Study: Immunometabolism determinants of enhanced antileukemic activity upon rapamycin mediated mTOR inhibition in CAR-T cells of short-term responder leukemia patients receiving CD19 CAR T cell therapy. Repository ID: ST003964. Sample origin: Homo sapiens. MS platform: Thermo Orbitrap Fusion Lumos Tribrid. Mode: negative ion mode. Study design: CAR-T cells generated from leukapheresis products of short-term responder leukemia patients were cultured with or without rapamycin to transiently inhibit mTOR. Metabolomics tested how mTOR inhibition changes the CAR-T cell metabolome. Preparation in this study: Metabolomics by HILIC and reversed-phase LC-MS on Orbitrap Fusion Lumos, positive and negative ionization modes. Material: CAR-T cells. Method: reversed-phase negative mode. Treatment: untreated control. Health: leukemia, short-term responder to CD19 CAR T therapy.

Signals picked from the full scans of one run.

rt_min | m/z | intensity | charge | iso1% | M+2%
2.10 | 180.8998 | 1.9e5 | - | - | -
2.10 | 170.9416 | 1.2e5 | - | - | -
2.10 | 119.9076 | 1.2e5 | - | - | -
2.10 | 196.9412 | 1.2e5 | - | - | -
2.10 | 285.9086 | 1.1e5 | - | - | -
2.10 | 420.8417 | 1.1e5 | - | - | -
2.10 | 146.9234 | 1.1e5 | - | - | -
2.10 | 129.9363 | 1.1e5 | - | - | -
2.10 | 197.9402 | 1.0e5 | - | - | -
2.10 | 307.8562 | 9.3e4 | - | - | -
2.10 | 664.0570 | 8.7e4 | 1 | 61 | -
2.10 | 101.9411 | 8.0e4 | - | - | -
2.10 | 136.8946 | 7.9e4 | - | - | -
2.10 | 211.8309 | 7.6e4 | - | - | -
2.10 | 204.9023 | 7.3e4 | - | - | -
2.10 | 241.8829 | 7.3e4 | - | - | -
2.10 | 172.8679 | 7.2e4 | - | - | -
2.10 | 189.8704 | 7.1e4 | - | - | -
2.10 | 126.8811 | 6.9e4 | - | - | -
2.11 | 221.8425 | 1.7e5 | - | - | -
2.12 | 267.8480 | 1.3e5 | - | - | -
2.12 | 164.9273 | 1.0e5 | - | - | -
2.12 | 190.9047 | 7.4e4 | - | - | -
2.13 | 231.9318 | 1.2e5 | - | - | -
2.13 | 199.9362 | 6.8e4 | - | - | -
2.14 | 177.8449 | 1.0e5 | - | - | -
2.16 | 257.8193 | 7.7e5 | - | - | -
2.16 | 255.8223 | 7.5e5 | - | - | -
2.16 | 259.8163 | 2.5e5 | - | - | -
2.16 | 196.8115 | 9.0e4 | - | - | -
2.16 | 255.9382 | 6.1e5 | 1 | 6 | 33
2.16 | 201.8021 | 4.8e5 | - | - | -
2.16 | 211.0139 | 3.5e5 | - | - | -
2.16 | 200.9851 | 1.7e5 | - | - | -
2.16 | 382.8947 | 1.2e5 | - | - | -
2.16 | 333.9547 | 1.1e5 | - | - | -
2.17 | 179.0031 | 6.4e5 | 1 | 6 | 34
2.17 | 237.9721 | 1.9e5 | - | - | -
2.17 | 315.9495 | 1.6e5 | - | - | -
2.17 | 305.9208 | 1.2e5 | - | - | -
2.17 | 263.9716 | 1.1e5 | - | - | -
2.17 | 220.9455 | 7.6e4 | - | - | -
2.18 | 271.9329 | 2.1e5 | - | - | -
2.18 | 143.0264 | 1.4e5 | - | - | -
2.18 | 262.9853 | 1.3e5 | 1 | 18 | -
2.18 | 176.9795 | 1.1e5 | - | - | -
2.18 | 391.9903 | 1.0e5 | - | - | -
2.18 | 307.9096 | 8.8e4 | - | - | -
2.19 | 121.0382 | 3.0e5 | - | - | -
2.19 | 363.9954 | 1.9e5 | - | - | -
2.19 | 121.0339 | 9.9e4 | - | - | -
2.19 | 261.9725 | 8.8e4 | - | - | -
2.19 | 519.9821 | 8.1e4 | - | - | -
2.20 | 241.0034 | 6.7e5 | - | - | -
2.20 | 260.9623 | 5.5e5 | - | - | -
2.20 | 353.9665 | 4.1e5 | 1 | 10 | 32
2.20 | 193.8157 | 2.3e5 | - | - | -
2.20 | 291.8920 | 2.3e5 | 1 | 13 | -
2.20 | 415.9669 | 1.8e5 | 1 | 21 | -
2.20 | 323.0370 | 1.5e5 | - | - | -
2.20 | 385.0373 | 1.0e5 | - | - | -
2.20 | 471.0393 | 8.7e4 | - | - | -
2.20 | 322.9936 | 7.6e4 | - | - | -
2.20 | 370.0082 | 7.0e4 | 1 | 34 | -
2.21 | 331.9846 | 6.7e5 | 1 | 9 | 31
2.21 | 102.0276 | 4.7e5 | - | - | -
2.21 | 309.0422 | 4.5e5 | 1 | 8 | -
2.21 | 210.9404 | 4.2e5 | - | - | -
2.21 | 327.0056 | 3.5e5 | 1 | 13 | -
2.21 | 409.1121 | 3.3e5 | 1 | 18 | -
2.21 | 219.0214 | 2.9e5 | - | - | -
2.21 | 249.9034 | 2.2e5 | - | - | -
2.21 | 303.0256 | 1.9e5 | - | - | -
2.21 | 281.0522 | 1.9e5 | - | - | -
2.21 | 243.9140 | 1.6e5 | - | - | -
2.21 | 155.8657 | 1.5e5 | - | - | -
2.21 | 339.0787 | 1.5e5 | - | - | -
2.21 | 421.0680 | 1.0e5 | - | - | -
2.21 | 267.0542 | 1.0e5 | - | - | -
2.21 | 471.9789 | 8.5e4 | - | - | -
2.21 | 272.9407 | 8.3e4 | - | - | -
2.21 | 212.9413 | 7.3e4 | - | - | -
2.21 | 327.0488 | 6.9e4 | - | - | -
2.22 | 239.9438 | 7.3e5 | 1 | 9 | 35
2.22 | 297.0149 | 7.2e5 | 1 | 6 | 38
2.22 | 305.0235 | 5.7e5 | 1 | 11 | 6
2.22 | 462.0237 | 5.6e5 | 1 | 23 | -
2.22 | 203.9669 | 3.8e5 | - | - | -
2.22 | 318.9977 | 3.5e5 | 1 | 9 | 52
2.22 | 279.8907 | 3.5e5 | - | - | -
2.22 | 153.8687 | 2.6e5 | - | - | -
2.22 | 294.0125 | 2.6e5 | - | - | -
2.22 | 403.0951 | 2.0e5 | 1 | 13 | -
2.22 | 281.0432 | 1.9e5 | - | - | -
2.22 | 295.0015 | 1.8e5 | - | - | -
2.22 | 301.0115 | 1.2e5 | - | - | -
2.22 | 615.0051 | 1.1e5 | 1 | 44 | -
2.22 | 593.0232 | 9.3e4 | 1 | 26 | -
2.22 | 479.9870 | 8.7e4 | 1 | 38 | -
2.22 | 202.9778 | 8.4e4 | - | - | -
2.22 | 304.0277 | 8.3e4 | - | - | -
2.23 | 264.0719 | 2.8e5 | - | - | -
2.23 | 271.9234 | 1.3e5 | - | - | -
2.23 | 280.8798 | 1.1e5 | - | - | -
2.23 | 212.9373 | 1.0e5 | - | - | -
2.23 | 386.9856 | 1.0e5 | - | - | -
2.24 | 119.0322 | 2.5e5 | - | - | -
2.24 | 240.9940 | 2.5e5 | - | - | -
2.24 | 302.0520 | 2.4e5 | 1 | 14 | -
2.24 | 218.9484 | 1.9e5 | - | - | -
2.24 | 198.8084 | 1.1e5 | - | - | -
2.25 | 228.9772 | 5.5e5 | - | - | -
2.25 | 320.0625 | 5.2e5 | 1 | 12 | -
2.25 | 222.9695 | 1.2e5 | - | - | -
2.25 | 118.0258 | 8.6e4 | - | - | -
2.25 | 282.8769 | 8.2e4 | - | - | -
2.25 | 412.9354 | 7.7e4 | - | - | -
2.26 | 189.0320 | 7.4e5 | - | - | -
2.26 | 261.0531 | 2.7e5 | 1 | 12 | -
2.26 | 342.0445 | 1.5e5 | - | - | -
2.26 | 204.9968 | 1.5e5 | - | - | -
2.26 | 291.9827 | 1.4e5 | 1 | 22 | -
2.28 | 277.8610 | 1.2e5 | - | - | -
2.28 | 279.8579 | 1.1e5 | - | - | -
2.30 | 341.1329 | 1.2e5 | - | - | -
2.34 | 241.8921 | 2.3e5 | - | - | -
2.34 | 188.9077 | 1.7e5 | - | - | -
2.34 | 342.8250 | 7.9e4 | - | - | -
2.35 | 227.8945 | 2.8e5 | - | - | -
2.35 | 261.8509 | 1.7e5 | 1 | 15 | -
2.35 | 192.9289 | 1.3e5 | - | - | -
2.35 | 154.9283 | 1.3e5 | - | - | -
2.35 | 136.9098 | 8.6e4 | - | - | -
2.35 | 199.8990 | 7.8e4 | - | - | -
2.35 | 231.8634 | 7.3e4 | - | - | -
2.35 | 190.9047 | 6.9e4 | - | - | -
2.36 | 127.8703 | 2.5e5 | - | - | -
2.36 | 197.9024 | 2.0e5 | - | - | -
2.36 | 163.8470 | 1.4e5 | - | - | -
2.36 | 187.8737 | 8.7e4 | - | - | -
2.36 | 174.8872 | 7.8e4 | - | - | -
2.37 | 209.8338 | 4.9e5 | - | - | -
2.37 | 125.8732 | 3.6e5 | - | - | -
2.37 | 157.8631 | 2.9e5 | - | - | -
2.37 | 219.8455 | 2.5e5 | - | - | -
2.37 | 135.9021 | 2.1e5 | - | - | -
2.37 | 159.8602 | 1.6e5 | - | - | -
2.37 | 161.8500 | 1.5e5 | - | - | -
2.37 | 267.8479 | 1.3e5 | - | - | -
2.37 | 219.8626 | 1.1e5 | - | - | -
2.37 | 203.8444 | 9.9e4 | - | - | -
2.39 | 164.9571 | 2.2e5 | - | - | -
2.39 | 170.8710 | 1.2e5 | - | - | -
2.39 | 101.9411 | 8.7e4 | - | - | -
2.40 | 265.8509 | 1.7e5 | - | - | -
2.40 | 132.9235 | 1.0e5 | - | - | -
2.40 | 122.8942 | 6.8e4 | - | - | -
2.40 | 217.8655 | 6.6e5 | - | - | -
2.40 | 284.0255 | 1.4e5 | - | - | -
2.40 | 276.0175 | 1.2e5 | - | - | -
2.40 | 275.0098 | 1.2e5 | - | - | -
2.41 | 145.9309 | 6.5e5 | - | - | -
2.41 | 115.9208 | 2.7e5 | - | - | -
2.41 | 100.9336 | 1.7e5 | - | - | -
2.41 | 173.9262 | 1.4e5 | - | - | -
2.41 | 665.1839 | 1.4e5 | 1 | 25 | -
2.41 | 163.8975 | 1.3e5 | - | - | -
2.41 | 119.9076 | 1.2e5 | - | - | -
2.41 | 129.9364 | 1.1e5 | - | - | -
2.41 | 137.8991 | 7.2e4 | - | - | -
2.42 | 144.9235 | 2.2e5 | - | - | -
2.45 | 221.8425 | 1.6e5 | - | - | -
2.47 | 164.9274 | 1.0e5 | - | - | -
2.48 | 180.8998 | 1.6e5 | - | - | -
2.48 | 236.9290 | 1.5e5 | - | - | -
2.48 | 146.9235 | 1.0e5 | - | - | -
2.50 | 130.0510 | 8.9e4 | - | - | -
2.52 | 303.9137 | 1.0e5 | - | - | -
2.53 | 352.8538 | 2.6e5 | - | - | -
2.53 | 241.8828 | 1.2e5 | - | - | -
2.53 | 420.8415 | 1.1e5 | - | - | -
2.54 | 275.8797 | 1.0e5 | - | - | -
2.56 | 196.8852 | 6.9e4 | - | - | -
2.62 | 284.0255 | 1.8e5 | 1 | 9 | -
2.62 | 275.0097 | 1.2e5 | - | - | -
2.63 | 276.0175 | 1.5e5 | 1 | 8 | 30
2.63 | 126.8810 | 7.3e4 | - | - | -
2.68 | 321.0495 | 1.2e5 | - | - | -
2.68 | 172.8679 | 6.8e4 | - | - | -
2.70 | 190.8885 | 7.3e4 | - | - | -
2.75 | 229.8743 | 1.4e5 | - | - | -
2.76 | 218.0670 | 9.4e4 | - | - | -
2.78 | 233.9309 | 2.1e5 | - | - | -
2.80 | 161.0456 | 1.3e5 | - | - | -
2.83 | 239.9030 | 2.6e5 | - | - | -
2.84 | 231.9318 | 1.5e5 | - | - | -
2.84 | 209.9268 | 8.7e4 | - | - | -
2.84 | 204.9023 | 7.0e4 | - | - | -
2.88 | 292.1403 | 7.1e4 | - | - | -
3.07 | 235.9441 | 9.1e4 | - | - | -
3.07 | 281.9499 | 8.4e4 | - | - | -
3.11 | 307.8562 | 1.2e5 | - | - | -
3.11 | 335.0611 | 7.8e4 | - | - | -
3.15 | 285.9085 | 1.7e5 | - | - | -
3.25 | 371.9009 | 9.5e4 | - | - | -
3.53 | 145.9309 | 5.4e5 | - | - | -
3.65 | 257.9136 | 1.1e5 | - | - | -
3.76 | 129.0194 | 7.5e4 | - | - | -
3.82 | 315.8640 | 1.0e5 | - | - | -
4.11 | 258.9157 | 9.8e4 | - | - | -
4.77 | 248.9188 | 1.5e5 | - | - | -
4.91 | 242.9435 | 1.0e5 | - | - | -
4.98 | 334.9114 | 7.8e4 | - | - | -
5.00 | 158.9787 | 2.1e5 | - | - | -
5.12 | 256.9552 | 7.3e4 | - | - | -
5.20 | 378.9926 | 8.6e4 | - | - | -
5.23 | 309.9977 | 3.9e5 | - | - | -
5.24 | 498.0620 | 1.1e5 | - | - | -
5.24 | 363.0205 | 9.9e4 | 1 | 13 | -
5.25 | 586.1282 | 1.4e5 | - | - | -
5.25 | 477.0829 | 1.2e5 | 1 | 20 | -
5.25 | 421.1273 | 1.2e5 | 1 | 19 | -
5.25 | 317.0181 | 1.2e5 | - | - | -
5.25 | 618.1389 | 1.0e5 | - | - | -
5.25 | 369.0373 | 8.7e4 | 1 | 13 | -
5.25 | 401.1212 | 7.2e4 | - | - | -
5.26 | 353.1394 | 3.9e5 | 1 | 18 | -
5.26 | 386.0845 | 3.1e5 | 1 | 19 | -
5.26 | 421.0536 | 2.5e5 | - | - | -
5.26 | 499.0692 | 1.8e5 | 1 | 21 | 20
5.26 | 355.1155 | 1.4e5 | 1 | 18 | -
5.26 | 507.0774 | 1.4e5 | 1 | 27 | -
5.26 | 103.9203 | 1.2e5 | - | - | -
5.26 | 181.0701 | 1.1e5 | - | - | -
5.26 | 544.0674 | 8.5e4 | - | - | -
5.26 | 506.1612 | 7.1e4 | 1 | 28 | -
5.27 | 311.0053 | 6.2e5 | 1 | 12 | 13
5.27 | 439.0903 | 5.9e5 | 1 | 24 | 8
5.27 | 447.1267 | 2.2e5 | 1 | 21 | -
5.27 | 567.2030 | 1.9e5 | 1 | 30 | -
5.27 | 279.0553 | 1.6e5 | 1 | 17 | 15
5.27 | 559.1669 | 1.5e5 | 1 | 34 | 10
5.27 | 715.2315 | 1.3e5 | - | - | -
5.27 | 352.0086 | 1.2e5 | 1 | 19 | -
5.27 | 399.1324 | 1.1e5 | 1 | 31 | -
5.27 | 293.0143 | 1.0e5 | - | - | -
5.27 | 200.9653 | 8.3e4 | - | - | -
5.27 | 687.2804 | 7.4e4 | 1 | 39 | -
5.27 | 627.1550 | 7.0e4 | 1 | 38 | -
5.28 | 550.1512 | 7.3e5 | 1 | 43 | 9
5.28 | 476.0798 | 5.4e5 | - | - | -
5.28 | 295.0330 | 4.2e5 | 1 | 10 | -
5.28 | 123.9464 | 2.1e5 | - | - | -
5.28 | 301.0501 | 2.0e5 | - | - | -
5.28 | 148.0485 | 1.9e5 | - | - | -
5.28 | 291.0187 | 1.7e5 | - | - | -
5.28 | 266.0076 | 1.6e5 | 1 | 20 | -
5.28 | 415.1102 | 1.4e5 | 1 | 18 | -
5.28 | 664.1446 | 1.4e5 | 1 | 31 | -
5.28 | 164.0718 | 1.2e5 | - | - | -
5.28 | 141.9126 | 1.2e5 | - | - | -
5.28 | 368.9957 | 1.1e5 | 1 | 19 | 13
5.28 | 318.0174 | 1.0e5 | - | - | -
5.28 | 393.0847 | 7.8e4 | 1 | 21 | -
5.28 | 619.1454 | 7.7e4 | 1 | 31 | 46
5.28 | 384.0689 | 6.9e4 | - | - | -
5.29 | 223.0337 | 1.6e5 | 1 | 9 | -
5.29 | 290.9479 | 1.5e5 | 1 | 10 | 59
5.29 | 420.0463 | 1.3e5 | - | - | -
5.29 | 247.9976 | 1.1e5 | 1 | 18 | -
5.29 | 423.0519 | 9.6e4 | 1 | 23 | -
5.30 | 308.9848 | 8.0e4 | - | - | -
5.33 | 300.9767 | 1.4e5 | - | - | -
5.33 | 356.0031 | 1.3e5 | - | - | -
5.33 | 387.0008 | 1.1e5 | 1 | 18 | -
5.42 | 221.8425 | 6.9e4 | - | - | -
5.43 | 162.8392 | 2.7e5 | - | - | -
5.43 | 255.8223 | 1.5e5 | - | - | -
5.43 | 265.8509 | 7.8e4 | - | - | -
5.44 | 215.8685 | 2.7e5 | - | - | -
5.44 | 219.8455 | 1.1e5 | - | - | -
5.47 | 127.8703 | 6.9e4 | - | - | -
5.48 | 197.9025 | 7.4e4 | - | - | -
5.61 | 142.9466 | 9.7e4 | - | - | -
5.62 | 192.9289 | 8.5e4 | - | - | -
5.63 | 205.8398 | 3.8e5 | - | - | -
5.63 | 197.8081 | 2.8e5 | - | - | -
5.63 | 195.8111 | 2.2e5 | - | - | -
5.63 | 352.8537 | 1.3e5 | - | - | -
5.65 | 257.9136 | 1.0e5 | - | - | -
5.66 | 207.8368 | 3.5e5 | - | - | -
5.66 | 239.9030 | 2.2e5 | - | - | -
5.66 | 199.8050 | 1.4e5 | - | - | -
5.66 | 125.8732 | 8.9e4 | - | - | -
5.66 | 227.8945 | 8.8e4 | - | - | -
5.69 | 236.9290 | 1.0e5 | - | - | -
5.69 | 307.8562 | 9.9e4 | - | - | -
5.69 | 217.8656 | 1.7e5 | - | - | -
5.69 | 209.8338 | 1.1e5 | - | - | -
5.72 | 371.9009 | 7.7e4 | - | - | -
5.77 | 225.8974 | 2.9e5 | - | - | -
5.79 | 303.9137 | 7.4e4 | - | - | -
5.86 | 158.9787 | 2.2e5 | - | - | -
5.86 | 315.8640 | 9.1e4 | - | - | -
5.86 | 229.8743 | 8.2e4 | - | - | -
5.89 | 285.9085 | 1.4e5 | - | - | -
6.28 | 158.9787 | 2.2e5 | - | - | -
6.29 | 146.9387 | 4.4e5 | - | - | -
6.54 | 142.9466 | 9.3e4 | - | - | -
6.87 | 158.9787 | 2.2e5 | - | - | -
6.89 | 146.9387 | 4.0e5 | - | - | -
7.01 | 158.9787 | 2.1e5 | - | - | -
7.38 | 237.0962 | 2.0e5 | - | - | -
7.40 | 395.1153 | 2.2e5 | - | - | -
7.45 | 165.0751 | 5.3e5 | - | - | -
7.45 | 145.9309 | 3.7e5 | - | - | -
7.56 | 158.9787 | 2.2e5 | - | - | -
7.78 | 158.9787 | 2.1e5 | - | - | -
7.98 | 146.9387 | 4.2e5 | - | - | -
8.23 | 172.9373 | 1.8e5 | - | - | -
8.23 | 142.9466 | 1.2e5 | - | - | -
8.29 | 145.9309 | 3.7e5 | - | - | -
8.29 | 196.9412 | 2.7e5 | - | - | -
8.29 | 197.9403 | 2.5e5 | - | - | -
8.29 | 114.9516 | 1.6e5 | - | - | -
8.29 | 188.9077 | 1.5e5 | - | - | -
8.29 | 199.0070 | 8.2e4 | - | - | -
8.34 | 248.9188 | 1.9e5 | - | - | -
8.37 | 162.8392 | 3.4e5 | - | - | -
8.42 | 334.9114 | 1.1e5 | - | - | -
8.54 | 116.9286 | 7.1e5 | - | - | -
8.54 | 200.9332 | 1.9e5 | - | - | -
8.62 | 116.9286 | 7.2e5 | - | - | -
8.62 | 162.8392 | 3.7e5 | - | - | -
8.62 | 199.9363 | 1.6e5 | - | - | -
8.62 | 154.9467 | 9.3e4 | - | - | -
8.63 | 751.2334 | 9.0e4 | 2 | 64 | -
8.63 | 266.9238 | 6.9e4 | - | - | -
8.67 | 994.3132 | 2.0e5 | 2 | 90 | -
8.70 | 247.9625 | 7.7e4 | - | - | -
8.74 | 170.9416 | 3.3e5 | - | - | -
8.74 | 154.9743 | 1.2e5 | - | - | -
8.78 | 152.9786 | 1.4e5 | - | - | -
8.78 | 171.0276 | 8.8e4 | - | - | -
8.88 | 232.0286 | 5.2e5 | 1 | 8 | 5
8.91 | 256.9552 | 1.0e5 | - | - | -
8.93 | 146.9387 | 4.7e5 | - | - | -
8.93 | 170.8710 | 1.3e5 | - | - | -
8.93 | 102.9489 | 1.0e5 | - | - | -
8.94 | 178.9779 | 1.7e5 | - | - | -
8.94 | 248.9605 | 1.1e5 | - | - | -
8.98 | 286.0909 | 9.5e4 | - | - | -
9.00 | 706.1367 | 2.8e5 | - | - | -
9.00 | 206.9727 | 2.6e5 | - | - | -
9.00 | 230.9560 | 2.2e5 | - | - | -
9.02 | 158.9787 | 2.4e5 | - | - | -
9.02 | 180.8998 | 1.4e5 | - | - | -
9.02 | 242.9435 | 1.3e5 | - | - | -
9.02 | 172.8680 | 8.6e4 | - | - | -
9.02 | 146.9612 | 7.5e4 | - | - | -
9.02 | 136.9099 | 7.4e4 | - | - | -
9.02 | 707.1399 | 7.4e4 | 1 | 26 | -
9.04 | 126.8811 | 8.2e4 | - | - | -
9.08 | 258.9158 | 1.2e5 | - | - | -
9.08 | 394.8907 | 7.6e4 | - | - | -
9.09 | 326.9034 | 8.6e4 | - | - | -
9.14 | 160.8422 | 4.5e5 | - | - | -
9.14 | 162.8392 | 4.3e5 | - | - | -
9.14 | 152.1164 | 2.4e5 | - | - | -
9.14 | 164.8362 | 1.6e5 | - | - | -
9.15 | 257.8192 | 1.5e5 | - | - | -
9.15 | 173.0456 | 1.0e5 | - | - | -
9.15 | 309.0278 | 9.6e4 | - | - | -
9.16 | 116.9285 | 6.6e5 | - | - | -
9.16 | 132.8679 | 1.6e5 | - | - | -
9.16 | 318.9831 | 1.2e5 | - | - | -
9.16 | 363.9807 | 1.0e5 | - | - | -
9.16 | 303.0106 | 9.2e4 | - | - | -
9.16 | 326.9909 | 8.2e4 | - | - | -
9.17 | 219.0457 | 1.4e5 | - | - | -
9.17 | 267.9982 | 1.1e5 | - | - | -
9.18 | 311.9126 | 7.7e5 | - | - | -
9.18 | 313.9095 | 7.3e5 | - | - | -
9.18 | 275.9356 | 6.5e5 | - | - | -
9.18 | 240.9668 | 3.4e5 | - | - | -
9.18 | 315.9065 | 2.2e5 | - | - | -
9.18 | 248.9747 | 1.3e5 | - | - | -
9.18 | 130.9926 | 1.1e5 | - | - | -
9.18 | 258.0072 | 9.2e4 | - | - | -
9.18 | 129.0193 | 8.7e4 | - | - | -
9.18 | 279.9296 | 7.8e4 | - | - | -
9.18 | 261.0001 | 6.9e4 | - | - | -
9.19 | 105.0742 | 2.8e5 | - | - | -
9.19 | 371.1590 | 1.3e5 | - | - | -
9.19 | 249.0477 | 8.7e4 | - | - | -
9.19 | 501.1673 | 8.1e4 | - | - | -
9.19 | 202.9973 | 8.0e4 | - | - | -
9.19 | 296.9609 | 8.0e4 | - | - | -
9.19 | 203.0825 | 7.7e4 | - | - | -
9.20 | 116.9285 | 7.5e5 | - | - | -
